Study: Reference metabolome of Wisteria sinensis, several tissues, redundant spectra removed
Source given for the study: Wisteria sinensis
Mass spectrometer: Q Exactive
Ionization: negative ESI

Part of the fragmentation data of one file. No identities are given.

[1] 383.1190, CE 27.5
MZ | Rel. Int.
:--- | :---
133.050 | 999
249.061 | 744
383.119 | 306
71.013 | 163
113.023 | 133
85.028 | 122
87.007 | 111
89.023 | 108
59.012 | 77
75.007 | 75
99.007 | 41
250.065 | 40
95.013 | 32

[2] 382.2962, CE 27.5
MZ | Rel. Int.
:--- | :---
59.013 | 999

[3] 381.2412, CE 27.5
MZ | Rel. Int.
:--- | :---
217.002 | 999
59.013 | 767
174.992 | 220
311.055 | 110
218.005 | 63
312.057 | 56
235.118 | 54

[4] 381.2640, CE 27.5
MZ | Rel. Int.
:--- | :---
199.133 | 999
181.122 | 368
179.107 | 119
217.002 | 75
200.137 | 58
59.012 | 52
363.255 | 48
381.267 | 46
165.128 | 41
215.128 | 41
170.057 | 36

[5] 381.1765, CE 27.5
MZ | Rel. Int.
:--- | :---
59.013 | 999

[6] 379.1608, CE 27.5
MZ | Rel. Int.
:--- | :---
59.013 | 999
135.044 | 148
71.012 | 35

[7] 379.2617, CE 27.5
MZ | Rel. Int.
:--- | :---
59.013 | 999
96.959 | 489
341.233 | 358
109.028 | 300
305.178 | 271
69.033 | 268
160.015 | 182
351.121 | 155
175.039 | 150
171.102 | 143
101.024 | 132
300.190 | 131
71.012 | 123
341.109 | 122
97.099 | 120
50.028 | 118
62.069 | 117

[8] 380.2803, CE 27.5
MZ | Rel. Int.
:--- | :---
59.012 | 999

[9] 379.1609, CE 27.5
MZ | Rel. Int.
:--- | :---
59.012 | 999
135.044 | 248
101.023 | 59
341.087 | 42
71.012 | 41
179.034 | 33

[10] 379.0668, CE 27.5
MZ | Rel. Int.
:--- | :---
69.033 | 999
185.008 | 279
99.007 | 216
97.028 | 171
134.036 | 69
141.019 | 65
55.018 | 51

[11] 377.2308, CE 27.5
MZ | Rel. Int.
:--- | :---
295.228 | 999
317.210 | 443
59.013 | 186
195.139 | 162
277.217 | 158
296.232 | 82
95.049 | 77
278.114 | 53
361.199 | 49
318.214 | 42

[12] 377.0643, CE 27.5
MZ | Rel. Int.
:--- | :---
135.044 | 999
341.087 | 165
179.034 | 67
297.098 | 60
136.048 | 37

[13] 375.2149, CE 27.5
MZ | Rel. Int.
:--- | :---
293.212 | 999
59.012 | 573
235.170 | 320
275.201 | 313
375.215 | 309
217.002 | 137
294.216 | 102
174.992 | 50
71.049 | 46
223.170 | 41
276.205 | 36

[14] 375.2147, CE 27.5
MZ | Rel. Int.
:--- | :---
293.212 | 999
278.113 | 826
95.049 | 365
59.012 | 268
315.194 | 194
246.123 | 130
223.133 | 117
195.138 | 111
338.122 | 110
294.215 | 96
217.002 | 75
279.117 | 56
275.201 | 45
375.213 | 36

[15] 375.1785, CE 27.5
MZ | Rel. Int.
:--- | :---
221.154 | 999
236.105 | 905
293.176 | 436
220.146 | 420
59.013 | 155
217.002 | 140
71.013 | 112
375.178 | 87
192.115 | 84
222.157 | 75
318.096 | 73
237.109 | 69
177.091 | 44
174.992 | 39
294.179 | 39
205.123 | 36
190.099 | 33

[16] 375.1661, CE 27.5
MZ | Rel. Int.
:--- | :---
183.138 | 999
227.128 | 916
165.128 | 272
59.012 | 148
375.167 | 145
165.040 | 77
228.131 | 59
184.142 | 54
73.028 | 48
185.117 | 45
87.007 | 44
71.012 | 33

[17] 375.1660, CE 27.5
MZ | Rel. Int.
:--- | :---
375.166 | 999
59.012 | 781
71.012 | 605
101.023 | 535
89.023 | 322
255.088 | 310
85.028 | 264
357.157 | 261
119.034 | 230
113.023 | 207
73.028 | 121
83.013 | 100
177.091 | 86
212.083 | 77
179.056 | 75
95.013 | 71
99.007 | 70
241.073 | 70
55.018 | 67
57.033 | 65
87.007 | 60
72.992 | 57
161.044 | 51
58.005 | 47
143.034 | 33
75.008 | 29
191.056 | 29
345.136 | 28

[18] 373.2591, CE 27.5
MZ | Rel. Int.
:--- | :---
185.117 | 999
373.259 | 659
355.248 | 609
59.012 | 132
356.252 | 73
71.012 | 55
73.028 | 55
125.096 | 55
171.102 | 54
186.120 | 49
89.023 | 44
101.023 | 39
71.049 | 35
57.033 | 32
169.122 | 32
343.249 | 32

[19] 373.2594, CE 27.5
MZ | Rel. Int.
:--- | :---
373.259 | 999
171.102 | 109
125.096 | 35
127.112 | 28
57.033 | 27
59.013 | 24
137.096 | 22
155.107 | 21
355.247 | 20
371.244 | 16
123.080 | 11
230.152 | 11
85.028 | 10
73.028 | 8
89.023 | 8
153.091 | 8
69.033 | 7
111.080 | 7
153.128 | 7
172.105 | 7
327.218 | 7
71.012 | 6
141.091 | 6
229.145 | 6
97.065 | 5
101.023 | 5
143.107 | 5
151.039 | 5

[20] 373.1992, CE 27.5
MZ | Rel. Int.
:--- | :---
291.196 | 999
165.128 | 198
59.012 | 155
373.199 | 123
313.178 | 121
247.207 | 105
292.200 | 87
273.186 | 52
244.109 | 34

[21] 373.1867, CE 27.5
MZ | Rel. Int.
:--- | :---
59.012 | 999
71.013 | 59
101.023 | 33

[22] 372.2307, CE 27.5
MZ | Rel. Int.
:--- | :---
59.012 | 999
115.919 | 402
174.933 | 364
189.819 | 176
151.040 | 175
356.831 | 155
259.937 | 137

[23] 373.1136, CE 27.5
MZ | Rel. Int.
:--- | :---
153.018 | 999
168.042 | 577
169.050 | 239
154.026 | 90
167.034 | 87
137.995 | 83
110.000 | 72
125.023 | 55
139.002 | 48
59.013 | 46
113.023 | 33

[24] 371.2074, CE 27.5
MZ | Rel. Int.
:--- | :---
71.012 | 999
101.023 | 823
59.012 | 557
161.045 | 481
85.028 | 438
113.023 | 429
371.207 | 381
73.028 | 306
89.023 | 206
99.008 | 152
83.013 | 142
159.029 | 100
55.018 | 91
209.154 | 89
57.033 | 78
95.013 | 70
119.034 | 70
69.033 | 55
143.034 | 54
87.008 | 44
72.992 | 42
97.028 | 40

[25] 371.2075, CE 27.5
MZ | Rel. Int.
:--- | :---
71.013 | 999
101.023 | 834
59.013 | 575
161.045 | 542
85.028 | 480
371.207 | 445
113.023 | 428
73.028 | 320
89.023 | 220
83.013 | 152
99.008 | 140
159.029 | 103
209.154 | 102
119.034 | 93
57.033 | 87
55.018 | 75
95.013 | 74
72.992 | 48
143.034 | 47
87.007 | 42
125.023 | 32
205.034 | 31

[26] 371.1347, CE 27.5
MZ | Rel. Int.
:--- | :---
69.033 | 999
185.008 | 612
99.008 | 252
97.028 | 225
141.018 | 101
152.047 | 91
59.012 | 81
167.071 | 71
371.136 | 55
185.118 | 49
55.018 | 41
203.019 | 35

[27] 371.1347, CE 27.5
MZ | Rel. Int.
:--- | :---
59.013 | 999
191.055 | 50
85.028 | 46

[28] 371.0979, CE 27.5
MZ | Rel. Int.
:--- | :---
166.026 | 999
125.023 | 226
167.034 | 203
151.003 | 189
69.033 | 145
135.008 | 117
107.013 | 109
97.028 | 87
371.099 | 76
209.045 | 32

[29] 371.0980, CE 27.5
MZ | Rel. Int.
:--- | :---
135.044 | 999
191.055 | 107
371.098 | 88
173.045 | 69
85.028 | 47
179.034 | 44
87.007 | 42
136.047 | 35
93.033 | 33
209.029 | 32

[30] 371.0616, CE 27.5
MZ | Rel. Int.
:--- | :---
209.030 | 999
85.028 | 873
135.044 | 309
191.019 | 288
191.055 | 158
57.033 | 92
71.012 | 92
59.012 | 89
173.045 | 89
129.018 | 70
87.007 | 67
133.013 | 57
89.023 | 53
147.029 | 50
197.045 | 46
179.034 | 43
111.008 | 42
93.033 | 36

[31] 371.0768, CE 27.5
MZ | Rel. Int.
:--- | :---
121.028 | 999
371.077 | 105
179.034 | 104
59.012 | 44
122.032 | 31

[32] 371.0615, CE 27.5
MZ | Rel. Int.
:--- | :---
209.030 | 999
135.044 | 811
85.028 | 780
191.055 | 364
173.045 | 235
191.019 | 219
71.012 | 126
87.008 | 110
57.033 | 98
59.012 | 94
197.045 | 80
93.033 | 79
179.034 | 67
129.018 | 59
133.013 | 59
72.992 | 54
89.023 | 53
147.029 | 53
136.048 | 39
353.087 | 38
235.061 | 36

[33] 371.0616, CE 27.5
MZ | Rel. Int.
:--- | :---
209.030 | 999
85.028 | 569
173.045 | 233
135.044 | 170
191.019 | 147
87.007 | 114
197.045 | 107
191.055 | 102
71.012 | 93
59.012 | 78
72.992 | 55
133.013 | 53
93.033 | 52
129.018 | 49
57.033 | 41
89.023 | 38
151.039 | 38
179.033 | 32

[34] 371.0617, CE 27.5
MZ | Rel. Int.
:--- | :---
209.030 | 999
85.028 | 678
191.019 | 243
71.012 | 106
59.013 | 89
57.033 | 85
129.018 | 62
89.023 | 51
147.029 | 46
135.044 | 45
133.013 | 44
111.008 | 36
265.072 | 33

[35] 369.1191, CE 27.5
MZ | Rel. Int.
:--- | :---
69.033 | 999
185.008 | 498
99.007 | 243
97.028 | 187
141.018 | 109
369.119 | 96
55.018 | 54
85.028 | 40
339.087 | 38
354.111 | 31

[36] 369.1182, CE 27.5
MZ | Rel. Int.
:--- | :---
69.033 | 999
185.008 | 489
99.008 | 241
97.028 | 194
141.018 | 87
369.119 | 67
59.012 | 57
71.013 | 49
55.018 | 48
85.028 | 45
89.023 | 38
339.088 | 33

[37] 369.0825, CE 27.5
MZ | Rel. Int.
:--- | :---
85.028 | 999
129.018 | 358
223.045 | 349
111.008 | 305
57.033 | 240
205.035 | 200
83.013 | 103
119.049 | 88
163.039 | 87
71.012 | 69
101.023 | 50
55.017 | 44
59.012 | 31

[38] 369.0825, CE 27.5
MZ | Rel. Int.
:--- | :---
223.045 | 999
85.028 | 771
205.035 | 309
129.018 | 288
111.008 | 260
57.033 | 118
83.013 | 72
119.049 | 67
173.045 | 66
191.056 | 65
71.012 | 59
101.023 | 55
163.039 | 49

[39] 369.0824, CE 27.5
MZ | Rel. Int.
:--- | :---
223.045 | 999
85.028 | 998
111.008 | 359
205.035 | 349
129.018 | 298
57.033 | 172
83.013 | 111
101.023 | 102
71.012 | 78
119.049 | 78
59.013 | 67
163.039 | 62
55.018 | 44
75.008 | 36
147.029 | 35
224.048 | 34

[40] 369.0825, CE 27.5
MZ | Rel. Int.
:--- | :---
191.055 | 999
173.045 | 338
93.033 | 305
123.044 | 278
369.083 | 241
85.028 | 203
133.029 | 149
195.029 | 125
177.018 | 101
87.008 | 82
223.046 | 77
192.059 | 61
129.018 | 54
111.044 | 51
67.018 | 47
111.007 | 47
57.033 | 45
71.013 | 31

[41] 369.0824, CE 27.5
MZ | Rel. Int.
:--- | :---
85.028 | 999
191.055 | 519
129.018 | 317
223.045 | 306
111.008 | 291
93.033 | 233
57.033 | 230
205.035 | 184
123.044 | 172
173.044 | 152
83.012 | 122
119.049 | 118
133.028 | 101
71.012 | 91
369.082 | 84
195.030 | 67
87.007 | 63
67.018 | 56
101.023 | 50
163.039 | 48
177.018 | 46
59.013 | 36
111.044 | 36
55.017 | 35
149.024 | 31
161.045 | 31

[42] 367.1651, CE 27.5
MZ | Rel. Int.
:--- | :---
367.164 | 999
201.091 | 398
59.012 | 389
197.117 | 389
309.207 | 298
192.958 | 213
269.080 | 183
217.003 | 163
208.931 | 153
111.080 | 106
121.028 | 106
149.995 | 87
291.196 | 72
219.099 | 65
202.987 | 54
96.959 | 50
183.029 | 47
352.093 | 46
71.013 | 44
89.024 | 43
307.179 | 43
190.964 | 41
211.135 | 41
301.133 | 41
164.940 | 40
202.246 | 37
306.793 | 37
119.035 | 35

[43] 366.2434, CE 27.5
MZ | Rel. Int.
:--- | :---
366.243 | 999
148.076 | 474
59.012 | 43
146.060 | 41
149.079 | 16
132.044 | 15

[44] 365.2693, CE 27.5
MZ | Rel. Int.
:--- | :---
365.269 | 999
199.133 | 310
59.012 | 48
347.259 | 48
165.128 | 26
200.136 | 24
181.123 | 18
348.262 | 10

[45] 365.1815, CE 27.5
MZ | Rel. Int.
:--- | :---
59.012 | 999

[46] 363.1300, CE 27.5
MZ | Rel. Int.
:--- | :---
267.072 | 999
363.129 | 826
113.060 | 732
113.023 | 569
85.028 | 537
249.061 | 535
71.013 | 450
59.013 | 364
75.007 | 357
99.008 | 271
87.007 | 199
69.033 | 146
287.103 | 139
89.023 | 130
95.013 | 126
72.992 | 109
164.034 | 68
82.029 | 66
117.018 | 65
57.033 | 63
331.093 | 63
133.028 | 62
191.055 | 61
185.009 | 58
268.075 | 58
103.002 | 56
129.018 | 56
231.051 | 52

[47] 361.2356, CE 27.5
MZ | Rel. Int.
:--- | :---
279.233 | 999
59.012 | 190
361.236 | 168
280.238 | 80

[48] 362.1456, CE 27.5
MZ | Rel. Int.
:--- | :---
59.012 | 999
140.071 | 764
191.055 | 80
93.033 | 42
173.045 | 32

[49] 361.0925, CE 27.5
MZ | Rel. Int.
:--- | :---
125.023 | 999
57.033 | 165
361.092 | 114
83.013 | 111
81.033 | 32

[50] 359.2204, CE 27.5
MZ | Rel. Int.
:--- | :---
277.217 | 999
59.013 | 244
359.220 | 175
278.221 | 95

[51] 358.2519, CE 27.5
MZ | Rel. Int.
:--- | :---
315.233 | 999
111.007 | 811
217.002 | 728
331.071 | 699
186.174 | 679
121.163 | 646
